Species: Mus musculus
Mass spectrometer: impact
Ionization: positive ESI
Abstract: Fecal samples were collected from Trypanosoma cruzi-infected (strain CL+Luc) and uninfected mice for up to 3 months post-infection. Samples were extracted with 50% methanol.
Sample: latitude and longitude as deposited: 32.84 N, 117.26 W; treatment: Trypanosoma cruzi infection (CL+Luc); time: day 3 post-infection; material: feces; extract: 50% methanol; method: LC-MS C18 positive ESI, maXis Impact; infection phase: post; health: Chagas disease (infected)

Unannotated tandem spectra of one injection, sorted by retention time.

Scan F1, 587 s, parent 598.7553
- INTENSE: 117.096 / 175.136 / 389.252 / 447.295 / 505.336 / 563.378
- MODERATE: 313.203 / 331.211 / 371.242 / 419.263 / 424.275 / 477.305 / 535.347 / 593.388

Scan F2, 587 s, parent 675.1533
- INTENSE: 117.095 / 157.127 / 175.136 / 389.252 / 447.295 / 505.335 / 563.379 / 672.777 / 673.113 / 673.448
- MODERATE: 99.086 / 133.090 / 621.416 / 653.410

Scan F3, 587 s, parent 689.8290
- INTENSE: 117.095 / 447.292 / 505.332 / 687.453 / 687.788 / 688.121
- MODERATE: 157.126 / 175.137 / 233.177 / 349.185 / 389.252 / 563.377 / 621.417 / 679.462

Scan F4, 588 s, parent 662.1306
- INTENSE: 117.095 / 175.137 / 389.253 / 447.296 / 659.109
- MODERATE: 87.050 / 99.085 / 115.079 / 157.126 / 233.178 / 505.337 / 563.376 / 621.421 / 658.774

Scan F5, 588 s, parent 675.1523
- INTENSE: 117.096 / 175.136 / 389.254 / 447.295 / 505.338 / 563.380 / 672.778 / 673.114 / 673.449
- MODERATE: 133.091 / 157.125 / 233.178 / 595.369 / 621.419

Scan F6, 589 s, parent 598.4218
- INTENSE: 117.095 / 389.254 / 419.262 / 447.294 / 505.336 / 563.379
- MODERATE: 175.137 / 233.177 / 453.300 / 477.305 / 482.322 / 535.349 / 593.389 / 595.393

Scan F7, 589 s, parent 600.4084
- INTENSE: 600.406
- FAINT: 117.096 / 175.137 / 361.219 / 389.254 / 419.263 / 424.274 / 447.295 / 453.299 / 477.309 / 505.334 / 535.352 / 563.379 / 593.387

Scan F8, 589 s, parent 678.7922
- INTENSE: 678.791
- MODERATE: 389.253 / 447.294
- FAINT: 117.095 / 175.137 / 186.128 / 363.202 / 425.266 / 454.286 / 505.337 / 512.328 / 563.377 / 621.420 / 653.410

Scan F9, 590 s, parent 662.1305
- INTENSE: 117.095 / 175.136 / 389.254 / 447.296 / 505.338 / 563.380 / 621.419
- MODERATE: 133.090 / 157.126 / 233.178 / 432.272 / 461.293 / 551.344 / 659.106

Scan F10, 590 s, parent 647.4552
- INTENSE: 117.095 / 175.136 / 447.293 / 505.335 / 644.430
- MODERATE: 157.126 / 233.178 / 389.255 / 419.263 / 477.302 / 563.374 / 593.388 / 644.097 / 644.769

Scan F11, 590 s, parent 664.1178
- INTENSE: 664.114
- FAINT: 99.085 / 117.096 / 175.136 / 389.254 / 432.273 / 447.296 / 461.292 / 490.313 / 505.335 / 548.355 / 563.378 / 609.384 / 621.419

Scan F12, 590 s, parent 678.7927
- INTENSE: 678.790
- MODERATE: 447.293
- FAINT: 117.095 / 133.091 / 175.137 / 363.201 / 389.255 / 454.286 / 483.308 / 505.337 / 512.326 / 563.377 / 621.417 / 653.412

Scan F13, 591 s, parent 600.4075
- INTENSE: 600.407
- FAINT: 117.096 / 361.226 / 389.253 / 395.255 / 419.265 / 424.277 / 447.293 / 453.293 / 477.303 / 505.335 / 535.346 / 563.377 / 593.391

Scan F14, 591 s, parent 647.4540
- INTENSE: 117.095 / 175.136 / 389.252 / 447.295 / 505.334 / 563.378 / 621.417
- MODERATE: 115.080 / 157.126 / 233.178 / 391.233 / 449.274 / 565.356 / 623.399

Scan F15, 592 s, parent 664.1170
- INTENSE: 664.115
- MODERATE: 447.295
- FAINT: 117.096 / 175.137 / 374.231 / 389.253 / 403.252 / 432.273 / 461.292 / 490.315 / 505.335 / 519.334 / 563.377 / 621.419

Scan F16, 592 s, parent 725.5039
- INTENSE: 99.085 / 117.095 / 133.090 / 175.136 / 722.146 / 722.483
- MODERATE: 115.079 / 157.126 / 177.116 / 233.178 / 405.247 / 593.392 / 721.809 / 722.815

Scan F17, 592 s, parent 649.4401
- INTENSE: 649.439
- FAINT: 117.096 / 175.137 / 389.252 / 391.233 / 410.260 / 439.280 / 447.295 / 468.301 / 497.323 / 505.335 / 563.378 / 621.419 / 623.401

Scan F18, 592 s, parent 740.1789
- INTENSE: 99.085 / 117.096 / 175.136 / 736.486 / 736.823 / 737.157 / 737.493
- MODERATE: 115.080 / 133.090 / 157.126 / 233.179 / 447.294 / 505.333 / 563.373

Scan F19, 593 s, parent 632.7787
- INTENSE: 117.096 / 175.137 / 389.254 / 447.295 / 505.336 / 563.377 / 579.372 / 621.418
- MODERATE: 115.080 / 233.177 / 331.212 / 405.248 / 463.289 / 629.755

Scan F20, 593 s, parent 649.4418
- INTENSE: 649.439
- MODERATE: 447.294
- FAINT: 117.095 / 175.137 / 389.254 / 391.233 / 410.262 / 439.281 / 449.275 / 468.301 / 505.336 / 563.377 / 621.421 / 623.402

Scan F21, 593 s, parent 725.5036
- INTENSE: 117.095 / 133.090 / 175.136 / 721.809 / 722.143 / 722.483
- MODERATE: 99.086 / 115.079 / 157.126 / 177.116 / 233.178 / 447.292 / 563.374 / 621.419

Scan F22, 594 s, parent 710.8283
- INTENSE: 117.095 / 175.136 / 233.177 / 707.473 / 707.806
- MODERATE: 87.049 / 99.085 / 115.079 / 133.090 / 157.125 / 419.265 / 477.305 / 651.432 / 708.138

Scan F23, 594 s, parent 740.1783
- INTENSE: 117.095 / 175.136 / 447.295 / 736.485 / 736.820 / 737.154 / 737.495
- MODERATE: 99.085 / 157.126 / 233.179 / 505.335 / 563.375 / 621.419 / 679.460

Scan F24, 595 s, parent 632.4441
- INTENSE: 117.095 / 175.136 / 389.252 / 405.247 / 447.294 / 505.336 / 563.376 / 621.419
- MODERATE: 133.090 / 417.266 / 446.288 / 463.290 / 521.331 / 579.374

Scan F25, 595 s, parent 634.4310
- INTENSE: 634.429
- FAINT: 117.096 / 175.137 / 389.253 / 405.249 / 417.268 / 446.287 / 447.294 / 463.290 / 475.309 / 505.336 / 563.378 / 579.374 / 621.419

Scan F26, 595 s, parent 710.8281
- INTENSE: 117.096 / 133.090 / 157.125 / 175.137 / 707.131 / 707.472 / 707.803
- MODERATE: 99.085 / 233.178 / 389.249 / 447.294 / 505.330 / 563.375 / 708.138

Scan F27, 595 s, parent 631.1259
- INTENSE: 117.095 / 175.137 / 389.254 / 447.295 / 505.337 / 563.378 / 621.420
- MODERATE: 331.211 / 405.249 / 417.266 / 463.289 / 475.309 / 521.331 / 579.371

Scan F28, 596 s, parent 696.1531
- INTENSE: 117.096 / 157.126 / 175.137 / 692.794 / 693.131 / 693.464
- MODERATE: 99.085 / 115.081 / 133.090 / 233.177 / 447.291 / 535.348 / 637.413 / 679.461

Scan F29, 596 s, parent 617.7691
- INTENSE: 117.096 / 175.137 / 389.254 / 419.263 / 447.294 / 477.305 / 505.336 / 535.349 / 563.377 / 593.389
- MODERATE: 371.241 / 395.253 / 614.750 / 615.417

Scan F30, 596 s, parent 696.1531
- INTENSE: 117.096 / 133.090 / 157.127 / 175.137 / 692.798 / 693.131
- MODERATE: 99.085 / 115.080 / 233.177 / 447.295 / 505.334 / 563.377 / 623.398 / 693.466

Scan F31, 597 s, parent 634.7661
- INTENSE: 634.764
- MODERATE: 447.295
- FAINT: 117.096 / 175.137 / 388.247 / 389.254 / 405.247 / 417.267 / 446.287 / 463.292 / 505.336 / 563.379 / 579.376 / 621.419

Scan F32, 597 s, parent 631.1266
- INTENSE: 117.096 / 175.137 / 389.254 / 447.295 / 505.336 / 563.378 / 621.420
- MODERATE: 388.248 / 405.248 / 417.266 / 446.287 / 463.291 / 521.334 / 579.373

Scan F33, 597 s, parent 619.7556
- INTENSE: 619.754
- FAINT: 117.095 / 175.137 / 313.201 / 389.252 / 419.263 / 424.276 / 447.295 / 453.296 / 477.306 / 505.337 / 535.349 / 563.378 / 593.387

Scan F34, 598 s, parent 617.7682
- INTENSE: 117.096 / 175.138 / 389.253 / 419.264 / 447.295 / 477.307 / 505.339 / 535.347 / 563.379 / 593.391
- MODERATE: 313.202 / 361.223 / 424.278 / 453.296

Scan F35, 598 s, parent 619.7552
- INTENSE: 619.754
- FAINT: 117.096 / 361.223 / 389.253 / 395.254 / 419.263 / 424.275 / 447.296 / 453.296 / 477.306 / 505.337 / 535.347 / 563.378 / 593.391

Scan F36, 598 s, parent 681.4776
- INTENSE: 117.096 / 157.127 / 175.137 / 447.293 / 678.124 / 678.454 / 678.788 / 679.195 / 679.451
- MODERATE: 233.178 / 389.253 / 419.262 / 477.304 / 563.381

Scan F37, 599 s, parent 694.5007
- INTENSE: 117.096 / 175.137 / 389.253 / 447.294 / 505.337 / 563.378 / 679.459 / 692.126 / 692.459 / 692.793
- MODERATE: 133.090 / 157.127 / 233.179 / 621.421

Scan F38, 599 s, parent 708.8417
- INTENSE: 447.291 / 706.800 / 707.138
- MODERATE: 117.096 / 175.137 / 349.187 / 389.250 / 505.333 / 563.376 / 621.418 / 679.459 / 682.792 / 683.128 / 697.435

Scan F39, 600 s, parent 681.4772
- INTENSE: 117.095 / 175.137 / 447.295 / 505.337 / 621.420 / 679.457
- MODERATE: 99.085 / 115.080 / 157.126 / 233.177 / 389.252 / 563.378 / 678.120 / 678.458

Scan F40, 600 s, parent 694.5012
- INTENSE: 117.096 / 175.137 / 447.295 / 692.125 / 692.460 / 692.794
- MODERATE: 157.126 / 233.178 / 389.254 / 505.336 / 563.378 / 621.420 / 653.410 / 679.463

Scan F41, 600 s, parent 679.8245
- INTENSE: 117.095 / 175.137 / 389.253 / 447.295 / 505.337 / 563.377 / 621.419 / 677.449 / 677.787 / 678.118
- MODERATE: 133.090 / 157.126 / 233.178 / 490.314

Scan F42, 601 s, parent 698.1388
- INTENSE: 698.138
- FAINT: 117.095 / 175.136 / 389.254 / 396.245 / 409.268 / 447.294 / 454.286 / 483.307 / 505.338 / 541.349 / 563.378 / 621.420 / 679.463

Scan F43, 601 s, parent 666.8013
- INTENSE: 117.095 / 175.137 / 447.293 / 505.339 / 563.377 / 663.446 / 663.781
- MODERATE: 157.127 / 233.177 / 389.254 / 593.388 / 621.419 / 651.431 / 663.198

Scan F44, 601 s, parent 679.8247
- INTENSE: 117.096 / 175.137 / 389.252 / 447.295 / 505.336 / 563.377 / 621.419 / 677.449 / 677.783 / 678.118
- MODERATE: 157.126 / 233.177 / 432.272 / 667.427

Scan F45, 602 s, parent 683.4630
- INTENSE: 683.461
- FAINT: 117.096 / 175.137 / 389.253 / 432.271 / 447.295 / 461.293 / 490.314 / 505.335 / 519.336 / 563.378 / 621.419 / 667.426 / 679.459

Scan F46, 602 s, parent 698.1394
- INTENSE: 698.137
- MODERATE: 447.294
- FAINT: 117.095 / 175.137 / 380.249 / 389.253 / 409.270 / 454.285 / 505.339 / 512.328 / 563.377 / 621.417 / 653.410 / 679.462

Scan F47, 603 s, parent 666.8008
- INTENSE: 117.095 / 175.136 / 389.252 / 447.294 / 505.334 / 563.374 / 621.418 / 663.445
- MODERATE: 157.126 / 391.234 / 449.272 / 507.315 / 623.399 / 663.777

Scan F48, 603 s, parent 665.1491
- INTENSE: 117.095 / 175.136 / 389.251 / 447.292 / 505.335 / 563.376 / 621.417 / 662.771 / 663.107 / 663.197 / 663.442
- MODERATE: 233.177 / 623.398 / 662.945

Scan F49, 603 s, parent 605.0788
- INTENSE: 605.076
- FAINT: 117.096 / 313.200 / 375.237 / 389.254 / 402.261 / 431.282 / 433.278 / 447.293 / 460.301 / 491.319 / 505.338 / 549.360 / 563.376

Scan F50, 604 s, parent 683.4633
- INTENSE: 683.460
- MODERATE: 447.294
- FAINT: 117.095 / 175.136 / 389.252 / 409.268 / 432.272 / 461.292 / 490.312 / 505.336 / 563.374 / 621.418 / 667.425 / 679.461

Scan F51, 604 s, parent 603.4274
- INTENSE: 375.236 / 389.252 / 433.278 / 447.294 / 491.319 / 505.334 / 549.361 / 563.375
- MODERATE: 117.095 / 175.136 / 402.260 / 431.277 / 460.303 / 489.318

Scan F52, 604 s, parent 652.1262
- INTENSE: 117.095 / 175.136 / 389.253 / 405.246 / 447.294 / 505.334 / 563.378 / 621.418 / 637.412
- MODERATE: 157.126 / 233.177 / 446.287 / 475.307 / 579.373

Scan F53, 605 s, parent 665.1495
- INTENSE: 117.095 / 389.252 / 447.294 / 505.335 / 662.773 / 663.105 / 663.443
- MODERATE: 175.137 / 391.233 / 439.280 / 468.302 / 563.377 / 621.417 / 663.197

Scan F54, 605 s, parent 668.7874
- INTENSE: 668.785
- FAINT: 117.095 / 175.136 / 381.238 / 389.253 / 410.260 / 439.281 / 447.293 / 468.301 / 497.322 / 505.335 / 563.376 / 621.418 / 623.401

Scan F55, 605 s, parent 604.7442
- INTENSE: 604.741
- FAINT: 117.095 / 375.236 / 389.251 / 409.270 / 431.284 / 433.277 / 438.291 / 447.292 / 489.320 / 491.320 / 505.333 / 549.362 / 563.376

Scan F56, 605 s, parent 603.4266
- INTENSE: 117.095 / 389.252 / 433.277 / 447.294 / 505.337 / 549.359 / 563.376
- MODERATE: 313.202 / 375.237 / 380.248 / 402.259 / 409.267 / 431.281 / 491.318

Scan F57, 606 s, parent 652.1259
- INTENSE: 117.096 / 175.136 / 389.252 / 447.294 / 505.335 / 563.377 / 621.418 / 637.415
- MODERATE: 157.126 / 233.178 / 405.249 / 446.287 / 463.289 / 579.375

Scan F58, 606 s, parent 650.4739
- INTENSE: 117.095 / 175.136 / 389.253 / 447.295 / 463.288 / 505.336 / 563.377 / 579.370 / 621.419 / 637.413
- MODERATE: 405.247 / 446.287 / 475.308 / 504.330

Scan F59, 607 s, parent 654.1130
- INTENSE: 654.110
- MODERATE: 447.294
- FAINT: 117.095 / 175.136 / 388.247 / 389.252 / 405.247 / 417.266 / 446.288 / 475.308 / 505.336 / 563.376 / 621.419 / 637.415

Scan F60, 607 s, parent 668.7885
- INTENSE: 668.786
- MODERATE: 447.294
- FAINT: 117.095 / 175.137 / 381.239 / 389.253 / 391.233 / 410.260 / 438.289 / 439.281 / 468.303 / 505.336 / 563.377 / 621.420

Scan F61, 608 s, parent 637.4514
- INTENSE: 117.095 / 389.252 / 419.263 / 447.296 / 477.307 / 505.337 / 563.378 / 593.391 / 621.422 / 635.168
- MODERATE: 175.136 / 424.277 / 453.297 / 535.346

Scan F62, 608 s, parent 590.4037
- INTENSE: 590.403
- FAINT: 117.095 / 175.137 / 313.201 / 331.210 / 380.250 / 389.254 / 409.269 / 438.291 / 447.295 / 467.314 / 505.338 / 563.379 / 587.551

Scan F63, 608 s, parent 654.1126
- INTENSE: 654.111
- MODERATE: 447.293
- FAINT: 117.095 / 175.137 / 389.253 / 405.247 / 417.268 / 446.289 / 475.310 / 505.336 / 563.378 / 579.374 / 621.420 / 637.415

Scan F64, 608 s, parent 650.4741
- INTENSE: 117.096 / 389.254 / 405.249 / 447.295 / 505.335 / 563.379 / 621.421 / 637.416 / 648.431
- MODERATE: 175.136 / 417.266 / 446.288 / 463.290 / 648.096

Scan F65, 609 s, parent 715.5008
- INTENSE: 99.085 / 117.095 / 175.137 / 233.178 / 447.295 / 505.335 / 711.806 / 712.145 / 712.476
- MODERATE: 133.090 / 157.126 / 563.377 / 621.422 / 679.461

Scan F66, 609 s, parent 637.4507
- INTENSE: 117.095 / 175.136 / 389.253 / 419.264 / 447.295 / 477.305 / 505.337 / 535.346 / 563.379 / 593.389 / 621.422
- MODERATE: 361.224 / 395.255 / 424.276

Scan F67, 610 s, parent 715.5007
- INTENSE: 117.095 / 175.137 / 447.296 / 712.142 / 712.475
- MODERATE: 99.085 / 115.080 / 133.090 / 157.126 / 389.253 / 505.337 / 563.377 / 621.422 / 679.464

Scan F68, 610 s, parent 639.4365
- INTENSE: 639.436
- FAINT: 117.095 / 389.254 / 409.271 / 419.265 / 424.277 / 447.295 / 453.297 / 477.306 / 482.319 / 505.338 / 563.378 / 593.389 / 621.422

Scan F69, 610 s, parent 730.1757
- INTENSE: 117.095 / 175.137 / 389.250 / 447.291 / 505.334 / 563.375 / 621.419 / 679.461 / 726.481 / 726.819 / 727.150
- MODERATE: 349.186 / 639.393 / 697.439

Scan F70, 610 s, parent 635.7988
- INTENSE: 117.095 / 175.138 / 389.254 / 419.264 / 424.274 / 447.295 / 477.307 / 505.337 / 563.377 / 621.421
- MODERATE: 361.222 / 453.296 / 535.347 / 593.390

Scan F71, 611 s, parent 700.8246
- INTENSE: 99.085 / 117.096 / 175.136 / 389.254 / 447.294 / 621.421 / 697.469 / 697.800
- MODERATE: 115.080 / 133.091 / 233.179 / 505.337 / 563.378 / 679.465

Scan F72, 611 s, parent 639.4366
- INTENSE: 639.435
- FAINT: 117.096 / 389.254 / 395.256 / 419.264 / 424.275 / 447.294 / 453.297 / 477.305 / 482.318 / 505.336 / 535.346 / 563.378 / 621.421

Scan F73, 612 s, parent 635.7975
- INTENSE: 117.096 / 175.137 / 389.254 / 419.263 / 447.295 / 477.303 / 505.339 / 535.347 / 563.378 / 593.390 / 621.420
- MODERATE: 361.221 / 424.275 / 453.296

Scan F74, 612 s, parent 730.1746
- INTENSE: 117.096 / 175.136 / 389.250 / 447.290 / 505.331 / 563.375 / 621.417 / 679.461 / 726.487 / 726.817 / 727.152
- MODERATE: 349.186 / 697.433 / 727.484

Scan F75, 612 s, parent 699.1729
- INTENSE: 117.095 / 175.137 / 389.252 / 447.294 / 505.337 / 696.797 / 697.132 / 697.467
- MODERATE: 157.126 / 461.294 / 490.315 / 563.379 / 621.420 / 679.461

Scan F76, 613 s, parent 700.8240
- INTENSE: 117.095 / 175.137 / 389.251 / 447.296 / 505.335 / 563.377 / 621.420 / 679.463 / 697.468 / 697.801
- MODERATE: 157.126 / 377.217 / 461.294 / 667.426

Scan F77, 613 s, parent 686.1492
- INTENSE: 117.095 / 157.126 / 175.137 / 389.253 / 447.295 / 505.334 / 563.377 / 679.461 / 683.126
- MODERATE: 233.177 / 419.262 / 621.422 / 681.442 / 682.793

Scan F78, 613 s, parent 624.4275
- INTENSE: 624.426
- FAINT: 117.096 / 389.254 / 402.263 / 431.282 / 433.279 / 447.295 / 460.304 / 489.323 / 491.321 / 505.335 / 563.378 / 607.404 / 621.418

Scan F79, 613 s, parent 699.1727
- INTENSE: 117.095 / 447.295 / 696.795 / 697.132 / 697.467
- MODERATE: 175.137 / 389.253 / 409.269 / 461.293 / 505.336 / 563.381 / 621.419 / 667.427 / 679.462

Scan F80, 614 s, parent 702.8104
- INTENSE: 702.810
- FAINT: 117.095 / 175.136 / 389.254 / 403.251 / 432.274 / 447.294 / 461.294 / 490.314 / 505.336 / 519.334 / 563.379 / 621.419 / 679.461

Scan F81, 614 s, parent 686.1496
- INTENSE: 117.095 / 157.126 / 175.136 / 233.178 / 389.252 / 447.293 / 505.335 / 563.377 / 621.418 / 679.460 / 681.439 / 682.790
- MODERATE: 623.400 / 682.452

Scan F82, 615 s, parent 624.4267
- INTENSE: 624.425
- FAINT: 117.095 / 375.238 / 389.252 / 431.280 / 433.279 / 447.295 / 460.304 / 491.321 / 505.334 / 549.362 / 563.377 / 607.403 / 621.419

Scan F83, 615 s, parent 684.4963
- INTENSE: 117.095 / 175.137 / 389.253 / 447.294 / 505.335 / 682.118 / 682.454 / 682.790
- MODERATE: 439.280 / 468.300 / 563.377 / 621.418 / 679.459 / 681.442

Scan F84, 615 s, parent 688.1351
- INTENSE: 688.133
- FAINT: 117.096 / 175.136 / 389.252 / 409.267 / 439.280 / 447.293 / 468.300 / 497.323 / 505.335 / 563.377 / 621.418 / 679.460 / 681.440

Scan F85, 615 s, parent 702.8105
- INTENSE: 702.808
- FAINT: 117.095 / 175.136 / 389.252 / 432.272 / 447.293 / 461.293 / 490.314 / 505.337 / 519.334 / 548.356 / 563.378 / 621.418 / 679.463

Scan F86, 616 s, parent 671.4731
- INTENSE: 117.096 / 175.137 / 389.253 / 447.293 / 463.290 / 505.338 / 563.376 / 621.421 / 637.414
- MODERATE: 233.178 / 405.247 / 446.288 / 521.332 / 668.451

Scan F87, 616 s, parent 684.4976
- INTENSE: 117.095 / 447.294 / 682.120 / 682.454 / 682.791
- MODERATE: 175.136 / 389.253 / 409.268 / 439.280 / 505.336 / 563.378 / 621.418 / 679.462 / 681.442

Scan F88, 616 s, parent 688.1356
- INTENSE: 688.134
- FAINT: 117.095 / 175.137 / 389.253 / 410.261 / 439.280 / 447.293 / 468.300 / 497.324 / 505.336 / 563.377 / 621.419 / 679.461 / 681.443

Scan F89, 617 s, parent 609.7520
- INTENSE: 609.750
- FAINT: 117.096 / 175.138 / 313.201 / 331.212 / 380.249 / 389.254 / 409.270 / 438.290 / 447.295 / 467.313 / 496.333 / 505.335 / 563.379

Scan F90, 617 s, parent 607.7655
- INTENSE: 389.253 / 447.295 / 505.336 / 563.379
- MODERATE: 117.095 / 175.137 / 313.203 / 331.211 / 371.245 / 380.249 / 409.270 / 438.290 / 467.313 / 496.333

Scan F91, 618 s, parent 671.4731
- INTENSE: 117.095 / 175.136 / 389.252 / 405.247 / 446.286 / 447.294 / 505.335 / 563.377 / 621.419 / 637.415
- MODERATE: 157.127 / 463.289 / 504.330 / 579.372
